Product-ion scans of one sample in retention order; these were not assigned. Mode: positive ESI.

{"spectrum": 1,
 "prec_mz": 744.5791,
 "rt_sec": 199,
 "mzs": [744.584, 727.575, 727.527, 727.499, 727.415, 727.250, 684.267, 591.020, 459.290, 400.243, 400.199, 221.138, 184.084, 169.203, 133.095],
 "intensities": [100, 11, 7, 1, 3, 1, 4, 1, 1, 7, 11, 1, 3, 1, 1]}

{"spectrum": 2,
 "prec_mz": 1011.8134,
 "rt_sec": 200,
 "mzs": [1011.807, 951.785, 727.552, 727.527, 685.521, 668.515, 667.517, 607.499, 383.250, 309.211],
 "intensities": [74, 11, 4, 5, 3, 3, 100, 2, 3, 4]}

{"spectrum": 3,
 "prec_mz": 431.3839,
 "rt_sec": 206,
 "mzs": [431.386, 413.349, 335.162, 312.298, 244.247, 244.195, 237.084, 228.197, 227.170, 226.183, 211.171, 195.035, 175.147, 163.147, 161.035, 134.980, 116.967, 109.104],
 "intensities": [100, 3, 3, 8, 3, 13, 76, 15, 3, 5, 3, 49, 4, 4, 4, 7, 14, 3]}

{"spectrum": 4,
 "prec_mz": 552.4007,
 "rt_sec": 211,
 "mzs": [552.407, 534.393, 259.172, 184.131, 184.073, 119.088, 104.109],
 "intensities": [100, 11, 1, 1, 14, 2, 3]}

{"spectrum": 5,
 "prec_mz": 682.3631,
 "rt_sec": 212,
 "mzs": [682.363, 680.178, 673.462, 665.350, 665.309, 637.344, 622.319, 608.276, 581.276, 545.226, 531.279, 525.227, 353.199, 307.114, 261.111, 237.162, 133.074, 119.087],
 "intensities": [100, 1, 2, 10, 2, 35, 1, 1, 3, 1, 8, 1, 3, 1, 1, 2, 1, 1]}

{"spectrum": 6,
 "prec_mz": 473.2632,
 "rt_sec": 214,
 "mzs": [473.266, 279.094, 279.078, 237.073, 195.037, 116.966, 59.063],
 "intensities": [100, 5, 7, 2, 19, 3, 22]}

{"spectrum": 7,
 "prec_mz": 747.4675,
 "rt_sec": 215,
 "mzs": [747.468, 730.435, 674.378, 618.314, 600.318, 562.250, 553.260, 544.253, 506.193, 456.211, 438.195, 400.153, 294.107, 276.100, 219.182, 178.095, 177.090, 163.109],
 "intensities": [39, 31, 36, 100, 3, 34, 6, 6, 47, 5, 6, 5, 3, 17, 6, 8, 11, 7]}

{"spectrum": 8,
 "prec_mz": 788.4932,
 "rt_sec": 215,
 "mzs": [788.503, 785.992, 770.529, 531.271, 184.073, 59.065],
 "intensities": [100, 2, 1, 2, 7, 7]}

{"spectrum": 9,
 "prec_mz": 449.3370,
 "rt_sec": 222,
 "mzs": [431.386, 414.292, 261.227, 232.982, 116.969, 59.062],
 "intensities": [42, 18, 9, 13, 6, 100]}

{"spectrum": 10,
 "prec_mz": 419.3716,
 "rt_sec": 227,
 "mzs": [419.367, 402.340, 402.281, 401.352, 384.347, 384.322, 375.326, 366.361, 314.992, 314.973, 314.916, 298.973, 298.958, 167.043, 149.023, 121.030, 71.085, 57.072],
 "intensities": [100, 27, 9, 6, 14, 11, 14, 6, 5, 2, 2, 3, 3, 1, 17, 2, 4, 2]}

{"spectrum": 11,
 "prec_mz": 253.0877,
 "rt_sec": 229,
 "mzs": [253.088, 236.171, 217.152, 195.036, 152.986, 134.978, 116.967, 114.950, 88.938, 59.063],
 "intensities": [15, 5, 2, 100, 3, 9, 82, 4, 2, 43]}

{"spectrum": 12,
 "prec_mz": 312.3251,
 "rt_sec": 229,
 "mzs": [312.327, 295.222, 295.186, 256.261, 179.108, 135.078, 118.087, 88.085, 60.083, 58.066, 57.071],
 "intensities": [100, 2, 5, 16, 1, 1, 14, 2, 1, 2, 1]}

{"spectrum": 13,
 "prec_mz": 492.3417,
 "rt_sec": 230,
 "mzs": [492.343, 475.299, 457.332, 433.275, 419.233, 363.169, 307.109, 251.067, 251.043, 195.034, 116.968, 86.097],
 "intensities": [100, 56, 2, 10, 25, 32, 21, 1, 5, 44, 3, 2]}

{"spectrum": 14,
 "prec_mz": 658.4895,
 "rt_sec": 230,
 "mzs": [658.489, 641.389, 459.266, 177.091, 133.085, 133.064],
 "intensities": [100, 1, 8, 23, 1, 3]}

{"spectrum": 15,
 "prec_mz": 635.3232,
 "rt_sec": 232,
 "mzs": [635.322, 633.277, 607.639, 599.421, 579.292, 579.261, 523.201, 523.178, 467.139, 361.096, 335.175, 271.226, 241.194, 223.052, 219.169, 163.116, 59.062],
 "intensities": [100, 1, 1, 1, 2, 24, 19, 1, 14, 2, 1, 1, 1, 8, 8, 5, 2]}

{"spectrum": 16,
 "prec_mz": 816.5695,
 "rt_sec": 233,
 "mzs": [816.577, 814.157, 799.633, 799.349, 798.593, 798.564, 780.536, 758.615, 712.377, 665.281, 665.237, 185.072, 184.073, 104.103],
 "intensities": [100, 1, 1, 1, 1, 17, 1, 1, 1, 1, 1, 1, 15, 1]}

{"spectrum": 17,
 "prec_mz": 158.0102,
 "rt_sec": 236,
 "mzs": [116.988, 98.977, 71.956],
 "intensities": [13, 100, 5]}

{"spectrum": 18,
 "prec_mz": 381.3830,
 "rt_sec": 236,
 "mzs": [381.383, 336.318, 260.951],
 "intensities": [100, 20, 10]}

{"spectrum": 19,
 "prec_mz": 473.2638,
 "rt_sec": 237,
 "mzs": [473.265, 279.092, 237.083, 195.034, 116.965, 59.063],
 "intensities": [100, 13, 2, 21, 2, 12]}

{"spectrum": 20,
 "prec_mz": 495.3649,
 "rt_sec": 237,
 "mzs": [495.359, 478.219, 477.374, 460.344, 445.365, 421.374, 393.015, 379.357, 195.026, 151.075, 59.064],
 "intensities": [100, 2, 8, 21, 9, 15, 9, 6, 5, 3, 5]}

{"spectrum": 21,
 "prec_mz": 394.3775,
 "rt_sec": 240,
 "mzs": [394.374, 377.351, 377.329, 359.289, 359.218, 311.013, 293.017, 292.997, 250.991, 232.987, 195.122, 151.098, 150.023, 149.024, 148.891, 133.085, 89.063, 59.063],
 "intensities": [51, 2, 18, 4, 10, 9, 2, 10, 8, 7, 23, 2, 2, 4, 4, 4, 3, 100]}

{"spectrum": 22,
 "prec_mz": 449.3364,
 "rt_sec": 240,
 "mzs": [449.337, 432.335, 284.942, 254.999, 184.063, 175.116, 88.078, 59.063],
 "intensities": [100, 19, 8, 6, 5, 5, 2, 78]}

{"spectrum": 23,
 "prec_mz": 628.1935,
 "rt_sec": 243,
 "mzs": [628.192, 611.306, 611.167, 593.140, 445.118, 445.096, 429.087, 371.100, 355.069, 341.017, 297.079, 285.010, 281.051, 266.999, 241.076, 225.043, 223.061, 207.025],
 "intensities": [57, 3, 7, 3, 24, 3, 19, 100, 84, 16, 10, 2, 18, 16, 5, 2, 26, 3]}

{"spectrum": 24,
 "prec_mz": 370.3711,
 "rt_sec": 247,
 "mzs": [370.376, 353.355, 353.326, 353.307, 353.287, 352.325, 335.328, 335.287, 325.324, 325.287, 312.311, 203.179, 179.143, 100.110, 85.070, 83.091, 59.063, 57.079],
 "intensities": [100, 10, 8, 2, 8, 3, 11, 5, 21, 5, 3, 4, 4, 2, 2, 3, 38, 1]}

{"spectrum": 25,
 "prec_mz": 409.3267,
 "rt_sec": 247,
 "mzs": [409.329, 392.288, 280.163, 279.162, 262.152, 168.038, 167.033, 150.027, 149.023, 113.133, 71.087, 57.073],
 "intensities": [35, 63, 11, 4, 4, 10, 14, 49, 100, 3, 4, 2]}

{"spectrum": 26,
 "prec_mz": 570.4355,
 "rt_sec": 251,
 "mzs": [570.437, 553.486, 553.427, 535.469, 517.461, 507.476, 499.447, 489.471, 371.210, 281.244, 255.234, 177.091, 133.066],
 "intensities": [100, 8, 1, 5, 6, 2, 1, 10, 14, 1, 1, 45, 3]}

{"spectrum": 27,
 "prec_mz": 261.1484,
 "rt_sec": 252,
 "mzs": [261.146, 201.063, 178.022, 160.004, 159.973, 159.026, 159.000, 158.992, 141.005, 140.004, 99.977, 98.974, 98.942, 56.970],
 "intensities": [21, 19, 23, 64, 22, 48, 30, 17, 60, 29, 22, 100, 4, 17]}

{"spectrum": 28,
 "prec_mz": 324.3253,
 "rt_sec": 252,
 "mzs": [324.325, 279.089, 231.154, 115.074, 105.069, 97.079],
 "intensities": [100, 72, 17, 37, 4, 15]}

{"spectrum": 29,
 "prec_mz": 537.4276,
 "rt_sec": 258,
 "mzs": [537.426, 504.093, 477.374, 477.320, 477.300, 457.357, 451.299, 436.229, 433.300, 417.165, 355.252, 299.058, 282.052, 281.052, 240.233, 195.036, 116.966, 59.063],
 "intensities": [100, 1, 1, 2, 1, 2, 4, 2, 1, 5, 1, 1, 4, 1, 3, 30, 3, 26]}

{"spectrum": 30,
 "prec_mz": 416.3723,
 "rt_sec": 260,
 "mzs": [416.375, 399.347, 399.320, 399.253, 381.316, 381.272, 371.298, 299.162, 199.081, 199.071, 135.079, 129.059, 119.076, 97.100, 60.067],
 "intensities": [100, 5, 22, 32, 24, 7, 3, 12, 8, 1, 2, 8, 2, 1, 1]}

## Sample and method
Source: Homo sapiens
This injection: method: positive mode; treatment: before aromatase inhibitor therapy; time: baseline; material: serum; clinical group: stopped therapy within 6 months due to arthralgia
Dataset: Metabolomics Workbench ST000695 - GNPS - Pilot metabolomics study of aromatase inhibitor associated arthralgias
